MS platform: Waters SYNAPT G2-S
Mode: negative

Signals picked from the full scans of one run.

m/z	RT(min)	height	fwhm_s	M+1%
283.0820	5.81	1.2e8	8	13
293.0628	5.81	1.4e7	8	13
175.0248	5.81	4.1e6	8	-
589.1507	5.81	3.7e6	6	29
113.0244	5.81	3.4e6	8	-
435.1380	5.81	2.1e6	12	-
403.0319	5.81	1.5e6	8	-
393.1203	5.81	1.3e6	8	-
335.1261	5.81	1.3e6	10	-
591.1338	5.81	1.1e6	6	-
265.0721	5.81	1.0e6	8	-
321.1539	5.81	8.5e5	10	-
367.0482	5.81	7.6e5	8	-
172.0980	5.84	5.2e6	8	10
184.0978	5.84	2.2e6	8	-
235.1004	5.84	1.1e6	12	-
439.0725	5.88	3.7e6	15	-
347.1372	5.88	3.0e6	15	-
253.0744	5.88	9.5e5	11	-
453.0851	5.91	7.6e7	9	21
475.0665	5.91	2.0e6	11	-
471.1631	5.91	1.9e6	9	-
215.0924	5.91	1.6e6	9	-
373.1270	5.91	1.2e6	11	-
573.0333	5.91	9.4e5	9	-
240.1238	5.91	9.4e5	11	-
205.1077	5.91	7.6e5	9	-
285.0066	5.91	7.4e5	9	-
491.0416	5.91	7.0e5	11	-
225.0757	5.91	6.9e5	9	-
416.1908	5.94	2.8e6	17	23
423.0895	5.94	9.6e5	9	-
420.0755	5.99	2.0e6	9	-
365.0837	5.99	9.4e5	9	-
418.2067	6.02	2.1e7	6	22
363.1297	6.02	3.9e6	10	17
378.1746	6.02	1.3e6	11	-
128.1081	6.02	1.1e6	6	-
590.2786	6.02	8.9e5	17	36
223.0646	6.02	5.7e5	13	-
172.0978	6.06	4.4e7	8	-
171.1025	6.06	7.5e6	11	-
107.0499	6.06	3.0e6	21	7
248.0050	6.06	1.4e6	10	-
165.0556	6.06	9.3e5	17	10
293.0146	6.06	8.3e5	15	-
425.1759	6.06	7.6e5	18	-
348.1356	6.06	7.2e5	14	-
251.1033	6.06	5.5e5	13	-
187.0065	6.09	9.3e7	21	8
242.1390	6.09	4.4e6	8	-
245.0120	6.09	3.3e6	14	10
374.1348	6.09	1.5e6	13	-
328.0848	6.09	9.4e5	8	-
299.0581	6.09	8.0e5	8	-
417.0493	6.12	1.1e6	8	-
489.1398	6.12	7.1e5	10	-
385.1133	6.12	5.8e5	14	-
228.1236	6.16	3.2e6	8	-
665.1672	6.16	1.2e6	6	-
397.0019	6.16	1.0e6	14	20
219.1218	6.16	7.4e5	14	-
359.1327	6.16	7.1e5	19	29
331.1538	6.16	6.9e5	6	-
420.0758	6.16	6.3e5	6	-
217.0170	6.19	2.0e6	19	-
459.1604	6.19	9.3e5	19	-
693.1459	6.19	6.8e5	13	-
709.1926	6.19	5.6e5	8	-
635.1949	6.23	2.5e7	6	32
217.1076	6.23	1.0e7	8	11
823.2040	6.23	6.4e6	6	40
523.2155	6.23	3.2e6	11	-
204.0661	6.23	2.4e6	6	-
330.1012	6.23	7.0e5	17	-
733.1602	6.26	2.7e6	6	-
503.1391	6.29	2.0e7	9	23
222.0766	6.29	4.6e6	11	-
327.1072	6.29	2.4e6	11	-
601.1058	6.29	2.0e6	7	-
244.1190	6.29	1.6e6	9	-
510.1054	6.29	1.4e6	7	-
321.1525	6.29	1.2e6	15	-
549.1570	6.34	2.3e6	13	29
236.0954	6.34	1.1e6	9	-
495.2207	6.34	7.4e5	13	-
349.1496	6.37	1.1e7	9	-
347.1355	6.37	5.8e6	15	-
276.0893	6.37	1.1e6	8	-
581.1482	6.37	1.0e6	11	-
372.1459	6.37	8.3e5	19	-
211.0620	6.37	6.7e5	11	-
257.9891	6.37	6.6e5	17	-
373.1283	6.41	4.6e7	11	22
681.1998	6.41	9.0e6	6	33
361.1495	6.41	6.3e6	10	13
412.1524	6.41	2.3e6	6	-
272.9911	6.41	9.8e5	13	-
173.0603	6.41	8.1e5	17	-
519.1472	6.41	7.9e5	10	-
392.1382	6.41	6.9e5	11	-
703.1808	6.41	6.4e5	10	-
779.1666	6.41	5.5e5	10	-
313.1029	6.41	5.4e5	14	-
371.1312	6.41	5.3e5	13	-
551.1759	6.44	2.1e7	6	28
253.0170	6.44	1.9e7	17	12
309.1006	6.44	1.3e7	10	12
477.1642	6.44	5.7e6	8	-
695.2144	6.44	1.9e6	6	-
423.0387	6.44	1.3e6	10	21
319.1279	6.44	7.1e5	17	-
320.1191	6.44	6.1e5	19	-
370.1306	6.44	5.5e5	12	-
539.1209	6.47	6.5e6	10	26
354.1370	6.47	3.2e6	14	-
502.1351	6.47	2.6e6	12	-
457.2036	6.47	1.7e6	14	-
184.0977	6.47	1.6e6	8	-
363.1646	6.47	1.5e6	12	-
339.0627	6.47	1.5e6	8	-
141.0918	6.47	1.4e6	6	-
278.1054	6.47	1.2e6	6	-
374.2051	6.47	1.2e6	10	23
303.0533	6.47	1.2e6	10	-
271.0637	6.47	9.5e5	14	-
201.1126	6.47	6.2e5	8	-
767.2377	6.47	5.3e5	12	-
565.1544	6.51	5.4e6	6	29
363.0744	6.51	3.4e6	10	18
116.0351	6.51	2.6e6	6	-
529.1303	6.51	7.1e5	10	-
531.1489	6.54	2.4e7	8	29
216.1237	6.54	2.2e7	8	-
407.0632	6.54	1.3e7	21	18
521.2003	6.54	5.8e6	8	31
321.1544	6.54	4.4e6	12	-
212.0019	6.54	3.8e6	17	10
377.1445	6.54	3.4e6	8	-
547.1431	6.54	3.0e6	8	-
204.0666	6.54	2.5e6	12	-
259.0266	6.54	2.0e6	12	-
231.0324	6.54	9.9e5	10	-
683.2440	6.54	9.0e5	6	-
629.1159	6.54	7.3e5	16	-
333.1672	6.54	5.8e5	15	-
611.1071	6.57	4.8e6	25	28
186.1133	6.57	1.4e6	6	-
270.0796	6.57	9.0e5	8	-
234.9733	6.57	6.7e5	19	-
689.2944	6.57	6.3e5	9	-
295.1528	6.57	5.8e5	11	-
485.1650	6.61	7.9e6	7	23
254.1396	6.61	6.3e6	9	-
260.9896	6.61	3.9e6	13	10
347.1805	6.61	2.7e6	11	21
235.0642	6.61	2.7e6	7	-
465.1748	6.61	1.8e6	10	-
687.2815	6.61	1.8e6	9	35
307.0313	6.61	1.2e6	11	-
248.0952	6.61	1.0e6	11	-
399.1295	6.61	8.3e5	19	-
443.1895	6.61	7.6e5	25	-
243.1262	6.61	5.8e5	13	-
237.1236	6.64	3.3e6	7	-
288.9841	6.64	2.6e6	11	11
791.4234	6.64	1.9e6	9	84
273.9844	6.64	1.3e6	15	-
261.0419	6.64	1.2e6	11	-
471.2104	6.64	1.0e6	13	-
367.2100	6.64	1.0e6	23	-
337.0472	6.64	8.1e5	13	-
385.1482	6.64	5.5e5	13	-
523.2163	6.69	1.0e7	9	26
455.1002	6.69	7.2e6	9	-
223.1005	6.69	6.2e6	9	-
248.9890	6.69	3.9e6	11	9
459.1672	6.69	2.1e6	17	26
325.0940	6.69	1.8e6	15	16
245.0471	6.69	1.3e6	11	-
613.2438	6.69	1.1e6	9	-
501.0727	6.69	7.8e5	13	25
184.0975	6.69	7.2e5	9	-
336.1462	6.69	6.4e5	9	-
426.1770	6.69	6.3e5	13	-
272.9907	6.69	5.7e5	11	-
533.1639	6.72	7.7e6	6	26
447.1286	6.72	5.8e6	6	-
214.1081	6.72	5.1e6	7	-
425.1775	6.72	4.6e6	9	23
703.3616	6.72	2.9e6	9	37
307.1323	6.72	1.9e6	7	-
367.0483	6.72	1.9e6	11	-
361.1619	6.72	1.3e6	13	-
353.0327	6.72	1.2e6	11	-
427.1910	6.72	1.0e6	25	-
429.2040	6.72	1.0e6	21	28
541.2263	6.72	7.7e5	23	-
380.1690	6.72	6.7e5	9	-
441.1792	6.72	6.0e5	19	-
615.2600	6.72	5.6e5	11	-
527.2453	6.76	1.9e6	15	27
269.1390	6.76	1.5e6	13	-
363.1718	6.76	6.9e5	19	-
469.2023	6.76	6.7e5	17	33
365.1928	6.76	5.7e5	21	-
297.1148	6.76	5.5e5	23	-
186.1131	6.79	1.1e7	8	-
439.1593	6.79	3.3e6	6	22
236.0905	6.79	7.5e5	12	-
507.2204	6.82	1.1e7	8	27
473.1435	6.82	4.5e6	8	-
1098.6222	6.82	4.2e6	12	-
345.1683	6.82	3.5e6	10	-
375.1641	6.82	1.8e6	8	-
1034.6273	6.82	6.0e5	10	-
301.1766	6.82	5.7e5	8	-
671.2860	6.86	6.8e6	8	32
264.0724	6.86	1.3e6	6	-
387.1653	6.86	1.0e6	16	24
381.0990	6.86	9.1e5	10	-
523.2156	6.89	8.9e6	8	28
453.1745	6.89	2.7e6	6	24
519.1842	6.89	1.9e6	6	28
456.1565	6.89	1.8e6	8	-
445.2073	6.89	1.5e6	10	24
155.1074	6.89	1.0e6	8	-
407.1662	6.89	8.4e5	8	39
199.0973	6.89	7.2e5	8	-
435.0742	6.92	5.8e6	8	-
525.2306	6.92	4.6e6	15	26
262.1103	6.92	1.4e6	8	-
260.0949	6.92	8.4e5	14	-
397.1821	6.92	6.4e5	9	-
327.1075	6.96	1.8e7	11	15
333.1690	6.96	2.3e6	9	21
290.9989	6.96	1.5e6	13	12
419.2242	6.96	1.5e6	17	24
563.2664	6.96	1.4e6	13	-
419.1336	6.96	1.3e6	9	-
354.1362	6.96	1.2e6	15	-
495.2492	6.96	1.1e6	13	-
201.1129	6.99	1.5e7	7	-
505.2057	6.99	1.3e7	9	26
261.0431	6.99	1.0e7	13	10
247.0276	6.99	5.2e6	15	10
687.2818	6.99	4.1e6	9	34
441.2039	6.99	2.2e6	13	-
256.1549	6.99	1.5e6	9	18
279.1572	6.99	1.4e6	9	-
501.0698	6.99	1.2e6	15	25
343.1522	6.99	1.2e6	11	-
373.0966	6.99	7.9e5	13	-
421.0594	6.99	7.7e5	13	-
459.1658	6.99	6.0e5	9	-
339.0752	7.04	1.6e7	17	13
455.1908	7.04	4.9e6	9	-
198.1131	7.04	4.7e6	9	-
325.0365	7.04	4.0e6	15	15
539.2449	7.04	1.5e6	7	-
287.1074	7.04	9.6e5	11	-
451.1931	7.04	9.1e5	9	28
217.0172	7.07	6.3e6	15	8
491.2241	7.07	4.0e6	10	-
477.2417	7.07	1.6e6	8	-
751.2458	7.07	1.3e6	8	38
447.1288	7.07	9.8e5	9	-
191.0202	7.07	9.7e5	27	-
657.2727	7.07	6.5e5	9	-
347.1853	7.10	7.1e7	6	21
407.0640	7.10	5.1e7	10	17
507.2210	7.10	2.5e7	11	29
415.1949	7.10	6.9e6	8	25
341.1218	7.10	3.6e6	8	20
231.0321	7.10	2.7e6	8	-
324.0000	7.10	1.9e6	15	-
513.2631	7.10	1.3e6	31	30
389.1824	7.10	5.9e5	19	-
497.2718	7.14	1.5e7	8	29
757.2906	7.14	4.2e6	8	38
667.2562	7.14	3.6e6	8	38
255.1585	7.14	2.1e6	8	-
200.1287	7.14	2.1e6	8	-
653.2742	7.14	1.4e6	16	26
694.2999	7.14	1.2e6	6	-
423.0740	7.14	8.2e5	12	-
429.0465	7.14	7.7e5	39	-
237.0797	7.14	5.6e5	12	-
285.0797	7.14	5.4e5	10	-
673.3033	7.17	1.4e7	8	34
249.0797	7.17	4.9e6	12	-
449.1801	7.17	4.1e6	6	23
251.0940	7.17	3.3e6	8	12
395.0764	7.17	2.4e6	12	19
351.2150	7.17	2.0e6	14	-
286.1651	7.17	1.4e6	8	-
427.1936	7.17	1.2e6	32	25
714.3264	7.17	1.1e6	10	-
479.2520	7.17	8.6e5	14	-
281.1383	7.17	7.6e5	16	-
771.2671	7.17	7.3e5	12	-
291.1512	7.17	7.1e5	10	-
453.0540	7.17	6.6e5	17	-
755.2746	7.17	6.2e5	8	-
753.2584	7.17	6.0e5	8	-
320.1418	7.17	5.9e5	6	-
175.0246	7.17	5.4e5	12	-
291.0902	7.21	6.1e6	12	13
260.9889	7.21	3.1e6	19	10
242.1391	7.21	2.6e6	8	-
345.1683	7.21	2.0e6	10	23
655.2901	7.21	1.7e6	12	35
343.1421	7.21	1.4e6	8	23
494.2426	7.21	1.4e6	12	-
301.1483	7.21	1.0e6	12	-
409.1801	7.21	9.6e5	25	25
521.2004	7.21	5.8e5	10	26
671.2870	7.24	7.9e6	8	33
304.1221	7.24	3.6e6	6	-
213.0585	7.24	3.6e6	19	11
314.9994	7.24	2.7e6	8	-
669.2707	7.24	2.2e6	10	35
557.1306	7.24	2.1e6	32	26
382.1678	7.24	1.6e6	8	28
203.1281	7.24	1.4e6	6	-
210.1131	7.24	1.2e6	6	-
293.0145	7.24	8.6e5	17	-
379.0817	7.24	7.3e5	14	-
247.0999	7.24	6.9e5	29	-
315.1560	7.24	6.9e5	13	-
599.1045	7.24	6.5e5	36	37
392.0463	7.27	1.8e7	21	-
509.2364	7.27	6.2e6	11	27
511.2508	7.27	3.8e6	17	26
299.0043	7.27	3.1e6	15	14
329.1604	7.27	2.9e6	6	-
293.1033	7.27	2.1e6	17	14
357.1547	7.27	1.3e6	8	-
215.1277	7.27	1.0e6	8	-
501.1721	7.27	7.1e5	6	-
360.1469	7.27	6.6e5	13	-
331.1360	7.27	5.3e5	12	-
220.0975	7.31	1.3e7	6	-
319.0476	7.31	4.2e6	11	16
353.2303	7.31	1.8e6	9	-
293.1724	7.31	1.2e6	7	-
367.0476	7.31	8.8e5	11	-
333.1647	7.31	7.9e5	13	-
198.1130	7.34	4.0e6	11	-
463.2304	7.34	9.3e5	9	-
305.1596	7.39	3.2e7	9	-
393.0508	7.39	3.7e6	19	-
349.1991	7.39	3.1e6	19	23
394.0452	7.39	2.1e6	21	-
256.1545	7.39	1.3e6	7	-
340.1212	7.39	1.1e6	9	-
387.1981	7.39	1.1e6	11	-
332.1921	7.39	6.7e5	9	-
377.0682	7.42	5.2e7	13	20
200.1286	7.42	1.9e6	9	-
413.2119	7.42	1.1e6	17	27
321.1682	7.42	8.7e5	11	-
149.0605	7.45	1.1e7	10	9
495.2543	7.45	2.6e6	26	27
298.1124	7.45	5.3e5	17	-
229.0168	7.49	8.4e7	12	10
491.2257	7.49	2.2e7	10	27
244.1541	7.49	5.8e6	6	-
285.1839	7.49	1.2e6	10	-
315.1931	7.49	1.1e6	15	-
489.2091	7.49	9.5e5	18	31
226.1438	7.49	8.6e5	6	-
589.2010	7.49	7.8e5	6	-
362.1608	7.49	5.7e5	17	-
518.2704	7.49	5.6e5	6	-
339.0541	7.52	2.5e6	12	18
222.1128	7.52	2.2e6	8	14
254.1383	7.52	1.1e6	6	-
477.2461	7.56	4.0e6	8	27
505.2049	7.56	2.8e6	8	29
224.1284	7.56	1.6e6	10	17
345.1624	7.56	8.9e5	25	32
331.1902	7.59	3.0e7	8	21
497.2723	7.59	8.9e6	8	28
243.0317	7.59	1.4e6	16	16
328.1210	7.59	1.1e6	14	-
288.0899	7.59	6.2e5	8	-
270.1691	7.59	5.7e5	8	-
309.0437	7.62	1.2e6	13	-
198.1127	7.62	1.1e6	6	-
246.1155	7.62	1.0e6	8	-
299.0955	7.66	6.1e5	15	-
479.2618	7.69	4.6e6	11	31
369.1525	7.74	9.5e5	11	-
233.0931	7.74	8.3e5	13	-
279.1588	7.74	7.6e5	9	-
277.1109	7.74	5.8e5	23	-
363.0888	7.77	9.9e6	15	21
233.0958	7.77	7.0e5	25	-
283.1330	7.77	5.9e5	15	-
